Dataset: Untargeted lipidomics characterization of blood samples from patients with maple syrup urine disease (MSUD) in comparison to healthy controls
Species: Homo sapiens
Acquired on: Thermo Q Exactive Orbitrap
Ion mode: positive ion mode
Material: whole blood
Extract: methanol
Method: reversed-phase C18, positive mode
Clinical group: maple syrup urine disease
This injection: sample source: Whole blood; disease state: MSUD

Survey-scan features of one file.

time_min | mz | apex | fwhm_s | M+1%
2.56 | 762.566 | 7.5e4 | 6 | -
2.56 | 283.263 | 5.4e4 | 110 | -
2.56 | 214.144 | 3.6e4 | 53 | -
2.56 | 316.321 | 3.3e4 | 9 | -
2.56 | 149.059 | 2.9e4 | 14 | -
2.58 | 760.582 | 9.6e4 | 11 | 52
2.58 | 659.511 | 7.5e4 | 10 | -
2.58 | 684.202 | 7.5e4 | 141 | -
2.58 | 152.143 | 5.2e4 | 37 | -
2.58 | 227.200 | 4.6e4 | 108 | -
2.58 | 537.165 | 4.2e4 | 138 | -
2.58 | 228.232 | 3.9e4 | 104 | -
2.58 | 170.173 | 3.8e4 | 11 | -
2.58 | 137.096 | 3.8e4 | 84 | -
2.58 | 540.446 | 3.5e4 | 14 | -
2.58 | 186.112 | 3.2e4 | 77 | -
2.58 | 184.189 | 3.2e4 | 11 | -
2.58 | 227.128 | 3.1e4 | 103 | -
2.58 | 327.077 | 2.8e4 | 23 | -
2.60 | 341.304 | 1.6e5 | 5 | -
2.60 | 439.380 | 1.0e5 | 10 | -
2.60 | 790.587 | 7.9e4 | 17 | -
2.60 | 384.334 | 4.2e4 | 13 | -
2.60 | 810.600 | 4.1e4 | 9 | -
2.60 | 349.237 | 3.9e4 | 15 | -
2.60 | 171.138 | 3.4e4 | 18 | -
2.60 | 759.221 | 3.1e4 | 122 | -
2.62 | 750.538 | 5.5e4 | 9 | -
2.64 | 820.546 | 1.6e5 | 6 | -
2.64 | 551.502 | 1.6e5 | 6 | -
2.64 | 425.362 | 1.4e5 | 6 | -
2.64 | 427.377 | 9.0e4 | 6 | -
2.64 | 702.534 | 7.3e4 | 5 | -
2.64 | 195.138 | 4.0e4 | 104 | -
2.66 | 822.561 | 2.6e5 | 5 | 35
2.68 | 183.185 | 2.4e5 | 90 | -
2.68 | 824.575 | 1.5e5 | 5 | -
2.68 | 520.508 | 1.4e5 | 8 | -
2.68 | 747.560 | 8.7e4 | 5 | -
2.68 | 144.138 | 4.0e4 | 8 | -
2.71 | 777.583 | 2.7e5 | 4 | -
2.71 | 626.214 | 2.1e5 | 5 | -
2.71 | 751.569 | 8.9e4 | 9 | -
2.75 | 866.587 | 2.4e5 | 6 | -
2.75 | 820.523 | 2.3e5 | 4 | -
2.75 | 226.120 | 1.8e5 | 5 | -
2.75 | 155.154 | 1.7e5 | 98 | -
2.75 | 579.531 | 1.1e5 | 9 | -
2.77 | 212.201 | 6.6e4 | 75 | -
2.81 | 170.096 | 1.9e5 | 84 | -
2.81 | 868.602 | 1.5e5 | 9 | -
2.81 | 168.174 | 9.3e4 | 10 | -
2.81 | 264.144 | 7.1e4 | 8 | -
2.87 | 175.090 | 6.7e4 | 10 | -
2.87 | 154.159 | 5.0e4 | 10 | -
2.89 | 125.000 | 2.4e5 | 7 | -
2.89 | 728.598 | 9.8e4 | 6 | -
2.89 | 172.152 | 5.7e4 | 9 | -
2.89 | 225.196 | 4.7e4 | 6 | -
2.91 | 179.063 | 1.2e5 | 30 | -
2.91 | 231.159 | 5.4e4 | 9 | -
2.94 | 846.630 | 2.5e5 | 5 | -
2.94 | 668.616 | 2.2e5 | 5 | -
2.94 | 807.571 | 1.2e5 | 10 | -
2.96 | 309.226 | 8.8e4 | 7 | -
2.98 | 758.602 | 2.4e5 | 6 | -
2.98 | 282.279 | 2.3e5 | 7 | -
2.98 | 826.627 | 1.3e5 | 11 | -
2.98 | 159.113 | 7.1e4 | 42 | -
3.00 | 850.627 | 1.0e5 | 10 | -
3.02 | 920.750 | 8.7e4 | 6 | -
3.02 | 615.487 | 8.1e4 | 46 | -
3.02 | 742.615 | 7.7e4 | 9 | -
3.02 | 373.321 | 6.6e4 | 9 | -
3.04 | 311.257 | 2.6e5 | 5 | -
3.04 | 696.649 | 2.4e5 | 5 | -
3.04 | 285.242 | 2.0e5 | 7 | -
3.04 | 712.585 | 1.4e5 | 7 | -
3.06 | 900.684 | 2.2e5 | 5 | -
3.06 | 896.680 | 7.8e4 | 11 | -
3.08 | 337.273 | 2.6e5 | 11 | -
3.12 | 200.059 | 6.7e4 | 24 | -
3.12 | 172.152 | 5.0e4 | 8 | -
3.14 | 894.692 | 2.5e5 | 4 | 69
3.14 | 850.709 | 2.2e5 | 9 | -
3.14 | 429.240 | 1.2e5 | 25 | -
3.14 | 477.368 | 9.6e4 | 10 | -
3.14 | 329.005 | 8.6e4 | 119 | -
3.16 | 936.748 | 1.0e5 | 5 | -
3.16 | 269.247 | 9.1e4 | 27 | -
3.16 | 137.096 | 4.7e4 | 8 | -
3.18 | 860.652 | 2.7e5 | 5 | -
3.18 | 855.658 | 2.5e5 | 5 | -
3.18 | 550.467 | 1.0e5 | 53 | -
3.18 | 373.322 | 7.8e4 | 23 | -
3.21 | 820.719 | 2.5e5 | 5 | -
3.21 | 664.622 | 2.4e5 | 6 | -
3.21 | 928.755 | 1.3e5 | 8 | -
3.23 | 341.305 | 2.0e5 | 8 | -
3.23 | 945.786 | 2.0e5 | 5 | -
3.23 | 922.724 | 1.1e5 | 8 | -
3.23 | 327.008 | 9.8e4 | 124 | -
3.23 | 506.441 | 7.8e4 | 43 | -
3.25 | 930.771 | 2.6e5 | 8 | -
3.25 | 449.337 | 2.4e5 | 20 | 30
3.25 | 263.170 | 2.0e5 | 30 | -
3.25 | 876.726 | 1.9e5 | 6 | -
3.25 | 203.113 | 1.8e5 | 28 | -
3.25 | 617.179 | 1.2e5 | 39 | -
3.25 | 172.115 | 9.7e4 | 110 | -
3.25 | 450.357 | 9.5e4 | 19 | -
3.25 | 368.425 | 7.4e4 | 34 | -
3.25 | 251.128 | 7.1e4 | 106 | -
3.25 | 260.117 | 6.6e4 | 24 | -
3.25 | 806.567 | 6.1e4 | 18 | -
3.25 | 332.331 | 5.9e4 | 20 | -
3.25 | 333.299 | 5.7e4 | 5 | -
3.25 | 163.075 | 5.2e4 | 24 | -
3.27 | 947.800 | 2.5e5 | 5 | -
3.27 | 464.373 | 1.4e5 | 27 | -
3.27 | 676.233 | 9.5e4 | 32 | -
3.29 | 217.104 | 1.2e5 | 10 | -
3.29 | 239.149 | 8.0e4 | 34 | -
3.31 | 836.732 | 1.9e5 | 8 | 49
3.31 | 668.618 | 1.8e5 | 6 | -
3.31 | 910.750 | 1.3e5 | 8 | -
3.31 | 273.167 | 1.1e5 | 15 | -
3.31 | 731.606 | 6.3e4 | 13 | -
3.31 | 808.583 | 5.3e4 | 13 | -
3.31 | 601.486 | 4.9e4 | 8 | -
3.33 | 687.568 | 2.5e5 | 5 | -
3.33 | 723.637 | 1.8e5 | 5 | -
3.33 | 279.232 | 1.7e5 | 4 | -
3.33 | 838.746 | 1.2e5 | 9 | -
3.33 | 732.611 | 1.1e5 | 10 | -
3.36 | 926.755 | 2.2e5 | 4 | -
3.36 | 752.688 | 1.6e5 | 6 | -
3.36 | 685.554 | 1.5e5 | 4 | 45
3.36 | 912.764 | 1.4e5 | 9 | 61
3.36 | 366.975 | 7.4e4 | 45 | -
3.36 | 261.131 | 7.1e4 | 9 | -
3.36 | 198.149 | 6.0e4 | 10 | -
3.38 | 777.673 | 1.9e5 | 5 | -
3.38 | 413.266 | 1.0e5 | 24 | -
3.38 | 285.298 | 6.8e4 | 22 | -
3.38 | 207.159 | 6.2e4 | 26 | -
3.40 | 724.643 | 2.1e5 | 7 | -
3.42 | 918.808 | 2.4e5 | 8 | 53
3.42 | 439.379 | 2.3e5 | 9 | -
3.42 | 928.771 | 1.9e5 | 8 | -
3.42 | 931.808 | 6.5e4 | 6 | -
3.42 | 813.548 | 5.7e4 | 15 | -
3.42 | 227.128 | 4.9e4 | 6 | -
3.42 | 151.096 | 4.1e4 | 9 | -
3.44 | 917.798 | 2.0e5 | 6 | -
3.44 | 660.613 | 4.0e4 | 5 | -
3.46 | 433.331 | 9.8e4 | 93 | -
3.46 | 415.211 | 8.4e4 | 96 | -
3.46 | 246.170 | 4.6e4 | 8 | -
3.48 | 438.378 | 2.4e5 | 63 | -
3.48 | 493.425 | 1.4e5 | 4 | -
3.48 | 342.336 | 9.4e4 | 22 | -
3.48 | 534.451 | 8.9e4 | 22 | -
3.48 | 153.091 | 6.4e4 | 99 | -
3.48 | 421.322 | 5.9e4 | 15 | -
3.48 | 262.150 | 5.5e4 | 15 | -
3.53 | 908.766 | 2.7e5 | 6 | 85
3.53 | 548.472 | 1.6e5 | 10 | -
3.53 | 478.331 | 1.5e5 | 19 | -
3.53 | 594.493 | 1.2e5 | 50 | -
3.53 | 300.946 | 1.1e5 | 46 | -
3.53 | 638.519 | 9.8e4 | 43 | -
3.53 | 171.102 | 8.6e4 | 102 | -
3.53 | 546.955 | 8.3e4 | 17 | -
3.53 | 156.158 | 6.4e4 | 28 | -
3.53 | 229.143 | 6.4e4 | 13 | -
3.53 | 213.148 | 5.7e4 | 13 | -
3.55 | 599.502 | 2.7e5 | 5 | -
3.55 | 393.289 | 1.8e5 | 27 | -
3.55 | 658.508 | 1.7e5 | 43 | 52
3.55 | 394.352 | 1.6e5 | 51 | -
3.55 | 212.201 | 1.5e5 | 96 | -
3.55 | 190.126 | 1.2e5 | 95 | -
3.55 | 226.216 | 1.2e5 | 101 | -
3.55 | 363.253 | 1.1e5 | 111 | -
3.55 | 814.625 | 1.0e5 | 15 | -
3.55 | 202.969 | 8.7e4 | 39 | -
3.57 | 268.998 | 2.4e5 | 40 | -
3.57 | 458.420 | 2.4e5 | 31 | 31
3.57 | 166.159 | 2.1e5 | 18 | -
3.57 | 198.185 | 2.0e5 | 45 | -
3.57 | 828.710 | 1.9e5 | 6 | -
3.57 | 138.128 | 1.9e5 | 86 | -
3.57 | 527.434 | 1.8e5 | 9 | -
3.57 | 867.818 | 1.7e5 | 10 | -
3.57 | 167.034 | 1.6e5 | 78 | -
3.57 | 790.587 | 1.4e5 | 9 | -
3.57 | 156.138 | 1.3e5 | 97 | -
3.57 | 269.186 | 1.3e5 | 102 | -
3.57 | 136.112 | 1.3e5 | 48 | -
3.57 | 313.143 | 1.3e5 | 100 | -
3.57 | 464.431 | 1.2e5 | 20 | -
3.57 | 225.196 | 1.2e5 | 10 | -
3.57 | 703.541 | 1.2e5 | 11 | -
3.57 | 448.978 | 1.0e5 | 37 | -
3.57 | 158.154 | 1.0e5 | 101 | -
3.57 | 726.571 | 9.5e4 | 18 | -
3.57 | 172.133 | 9.1e4 | 104 | -
3.57 | 274.274 | 8.8e4 | 61 | -
3.57 | 464.952 | 8.8e4 | 15 | -
3.57 | 333.299 | 8.0e4 | 15 | -
3.57 | 240.232 | 7.7e4 | 36 | -
3.57 | 329.246 | 7.3e4 | 8 | -
3.57 | 168.175 | 7.1e4 | 112 | -
3.57 | 371.325 | 7.1e4 | 16 | -
3.57 | 227.200 | 6.4e4 | 51 | -
3.59 | 141.139 | 2.3e5 | 100 | -
3.59 | 464.316 | 1.6e5 | 31 | -
3.59 | 238.212 | 9.9e4 | 8 | -
3.59 | 508.457 | 9.0e4 | 25 | -
3.61 | 219.197 | 2.5e5 | 5 | -
3.61 | 252.228 | 2.5e5 | 9 | -
3.61 | 197.201 | 2.5e5 | 115 | -
3.61 | 175.148 | 2.4e5 | 4 | -
3.61 | 191.070 | 2.4e5 | 97 | -
3.61 | 266.243 | 2.1e5 | 7 | -
3.61 | 257.226 | 2.1e5 | 5 | -
3.61 | 243.210 | 2.1e5 | 5 | -
3.61 | 259.242 | 2.0e5 | 5 | -
3.61 | 472.435 | 2.0e5 | 16 | -
3.61 | 473.377 | 1.7e5 | 10 | -
3.61 | 184.170 | 1.6e5 | 101 | -
3.61 | 203.179 | 1.2e5 | 5 | -
3.61 | 978.845 | 1.1e5 | 9 | -
3.61 | 502.292 | 1.1e5 | 5 | -
3.61 | 455.386 | 1.0e5 | 9 | -
3.61 | 316.321 | 8.0e4 | 16 | -
3.61 | 731.607 | 7.5e4 | 5 | -
3.61 | 154.159 | 7.1e4 | 88 | -
3.61 | 196.133 | 5.4e4 | 77 | -
3.63 | 986.907 | 2.7e5 | 4 | 85
3.63 | 170.154 | 2.2e5 | 112 | -
3.63 | 521.439 | 1.0e5 | 24 | -
3.63 | 184.189 | 8.0e4 | 96 | -
3.63 | 137.096 | 6.2e4 | 76 | -
3.65 | 949.893 | 2.2e5 | 6 | -
3.65 | 605.549 | 1.8e5 | 5 | -
3.65 | 231.159 | 4.3e4 | 71 | -
3.69 | 169.086 | 9.8e4 | 100 | -
3.69 | 264.145 | 7.3e4 | 112 | -
3.69 | 546.955 | 5.2e4 | 14 | -
3.69 | 421.322 | 5.0e4 | 68 | -
3.69 | 433.005 | 4.7e4 | 25 | -
3.69 | 149.060 | 3.6e4 | 66 | -
3.69 | 251.047 | 3.5e4 | 64 | -
3.69 | 210.084 | 3.2e4 | 64 | -
3.69 | 248.149 | 3.1e4 | 66 | -
3.69 | 327.078 | 3.0e4 | 69 | -
3.69 | 192.074 | 2.7e4 | 55 | -
3.69 | 193.122 | 2.6e4 | 33 | -
3.72 | 909.864 | 1.3e5 | 5 | -
3.72 | 186.112 | 1.0e5 | 100 | -
3.72 | 238.093 | 8.2e4 | 95 | -
3.72 | 183.102 | 5.6e4 | 71 | -
3.72 | 228.159 | 4.8e4 | 71 | -
3.72 | 341.305 | 3.6e4 | 68 | -
3.72 | 432.238 | 3.0e4 | 67 | -
3.72 | 349.237 | 2.6e4 | 63 | -
3.74 | 936.893 | 1.4e5 | 5 | -
3.76 | 950.907 | 1.1e5 | 8 | -
3.76 | 234.134 | 2.4e4 | 59 | -
3.76 | 237.149 | 2.4e4 | 60 | -
3.76 | 452.395 | 2.0e4 | 12 | -
3.78 | 260.149 | 3.0e4 | 64 | -
3.78 | 469.425 | 2.4e4 | 41 | -
3.78 | 241.143 | 2.0e4 | 8 | -
3.78 | 416.215 | 1.8e4 | 13 | -
3.80 | 727.576 | 2.0e4 | 7 | -
3.80 | 229.107 | 2.0e4 | 12 | -
3.83 | 742.618 | 2.1e4 | 29 | -
3.85 | 455.409 | 2.7e4 | 60 | -
3.85 | 683.550 | 2.6e4 | 13 | -
3.85 | 469.405 | 2.6e4 | 58 | -
3.85 | 269.138 | 1.8e4 | 10 | -
3.87 | 441.394 | 3.0e4 | 62 | -
3.87 | 387.180 | 2.0e4 | 18 | -
3.87 | 425.362 | 2.0e4 | 12 | -
3.89 | 285.298 | 1.2e5 | 45 | -
3.89 | 401.341 | 2.4e4 | 33 | -
3.89 | 314.147 | 1.9e4 | 22 | -
3.89 | 479.336 | 1.7e4 | 13 | -
3.91 | 168.102 | 1.8e5 | 94 | -
3.91 | 240.228 | 2.8e4 | 28 | -
3.91 | 201.112 | 2.0e4 | 20 | -
3.91 | 420.331 | 1.8e4 | 14 | -
3.91 | 208.133 | 1.8e4 | 13 | -
3.91 | 210.149 | 1.7e4 | 7 | -
3.94 | 297.242 | 1.6e4 | 9 | -
3.98 | 169.122 | 2.2e4 | 31 | -
3.98 | 267.256 | 2.2e4 | 30 | -
3.98 | 255.195 | 1.8e4 | 8 | -
3.98 | 590.390 | 1.8e4 | 13 | -
3.98 | 232.173 | 1.8e4 | 12 | -
4.00 | 646.453 | 2.2e4 | 12 | -
4.02 | 203.091 | 2.2e4 | 60 | -
4.02 | 245.138 | 1.8e4 | 18 | -
4.04 | 269.175 | 1.8e4 | 20 | -
4.07 | 394.222 | 3.1e4 | 63 | -
4.07 | 503.416 | 3.1e4 | 52 | -
4.07 | 228.210 | 2.0e4 | 28 | -
4.07 | 146.154 | 1.9e4 | 14 | -
4.09 | 212.197 | 2.5e4 | 34 | -
4.09 | 399.359 | 2.1e4 | 7 | -
4.09 | 150.027 | 2.0e4 | 18 | -
4.09 | 311.294 | 1.9e4 | 7 | -
4.11 | 262.165 | 2.4e4 | 60 | -
4.13 | 684.396 | 2.8e4 | 55 | -
4.13 | 639.524 | 2.8e4 | 59 | -
4.13 | 733.556 | 2.4e4 | 14 | -
4.13 | 540.446 | 2.3e4 | 30 | -
4.13 | 271.227 | 2.3e4 | 33 | -
4.13 | 254.175 | 2.0e4 | 12 | -
4.13 | 277.128 | 1.9e4 | 21 | -
4.15 | 473.360 | 2.1e4 | 43 | -
4.15 | 557.471 | 2.1e4 | 25 | -
4.18 | 477.369 | 3.9e4 | 62 | -
4.18 | 457.320 | 3.9e4 | 46 | -
4.18 | 811.604 | 3.8e4 | 26 | -
4.18 | 812.668 | 3.8e4 | 21 | -
4.18 | 767.541 | 3.2e4 | 38 | -
4.18 | 741.526 | 3.1e4 | 39 | -
4.18 | 731.606 | 3.1e4 | 18 | -
4.18 | 359.244 | 2.9e4 | 60 | -
4.18 | 705.583 | 2.9e4 | 42 | -
4.18 | 764.522 | 2.8e4 | 38 | -
4.18 | 610.541 | 2.6e4 | 47 | -
4.18 | 478.371 | 2.6e4 | 33 | -
4.18 | 771.602 | 2.5e4 | 55 | -
4.18 | 776.271 | 2.3e4 | 34 | -
4.18 | 334.186 | 2.1e4 | 26 | -
4.18 | 424.363 | 2.1e4 | 38 | -
4.18 | 158.173 | 2.0e4 | 29 | -
4.18 | 618.421 | 2.0e4 | 37 | -
4.18 | 171.065 | 1.9e4 | 48 | -
4.18 | 271.154 | 1.9e4 | 13 | -
4.18 | 444.325 | 1.9e4 | 13 | -
4.20 | 318.191 | 2.8e4 | 68 | -
4.20 | 531.446 | 2.3e4 | 33 | -
4.20 | 195.102 | 2.1e4 | 24 | -
4.20 | 198.113 | 1.9e4 | 20 | -
4.22 | 683.549 | 2.6e4 | 42 | -
4.22 | 229.107 | 2.5e4 | 42 | -
4.22 | 156.102 | 1.8e4 | 18 | -
4.22 | 462.146 | 1.8e4 | 12 | -
4.22 | 416.215 | 1.8e4 | 21 | -
4.24 | 450.341 | 3.4e4 | 63 | -
4.24 | 241.143 | 2.1e4 | 51 | -
4.26 | 344.225 | 1.2e5 | 67 | 27
4.26 | 358.241 | 1.0e5 | 67 | -
4.26 | 472.357 | 8.4e4 | 56 | -
4.26 | 427.378 | 4.4e4 | 64 | -
4.26 | 465.377 | 3.4e4 | 63 | -
4.26 | 444.405 | 3.0e4 | 71 | -
4.26 | 791.592 | 2.9e4 | 64 | -
4.26 | 258.133 | 2.6e4 | 56 | -
4.26 | 187.097 | 2.5e4 | 63 | -
4.26 | 483.440 | 2.4e4 | 30 | -
4.26 | 728.605 | 2.4e4 | 46 | -
4.26 | 441.298 | 2.3e4 | 30 | -
4.26 | 756.635 | 2.2e4 | 60 | -
4.26 | 385.331 | 2.1e4 | 34 | -
4.26 | 352.321 | 2.1e4 | 10 | -
4.26 | 269.211 | 2.1e4 | 29 | -
4.26 | 231.123 | 2.1e4 | 17 | -
4.26 | 551.471 | 2.0e4 | 33 | -
4.26 | 391.311 | 1.7e4 | 16 | -
4.28 | 700.573 | 3.3e4 | 64 | -
4.28 | 468.390 | 2.5e4 | 62 | -
4.28 | 306.155 | 2.3e4 | 13 | -
4.28 | 586.540 | 2.1e4 | 25 | -
4.31 | 253.240 | 2.9e4 | 60 | -
4.31 | 220.170 | 2.2e4 | 46 | -
4.31 | 306.300 | 2.0e4 | 29 | -
4.31 | 235.169 | 1.6e4 | 18 | -
4.33 | 253.180 | 1.9e4 | 18 | -
4.33 | 451.361 | 1.8e4 | 25 | -
4.35 | 316.194 | 2.6e4 | 60 | -
4.37 | 330.210 | 9.4e4 | 66 | -
4.37 | 604.405 | 2.7e4 | 62 | -
4.37 | 780.589 | 2.3e4 | 7 | -
4.37 | 425.362 | 1.9e4 | 22 | -
4.37 | 182.154 | 1.7e4 | 9 | -
4.39 | 811.756 | 1.6e4 | 25 | -
4.42 | 226.144 | 2.9e4 | 69 | -
4.42 | 351.002 | 2.9e4 | 51 | -
4.42 | 136.940 | 2.2e4 | 35 | -
4.42 | 195.186 | 2.2e4 | 14 | -
4.42 | 311.104 | 2.1e4 | 46 | -
4.42 | 457.271 | 1.8e4 | 13 | -
4.42 | 479.336 | 1.7e4 | 10 | -
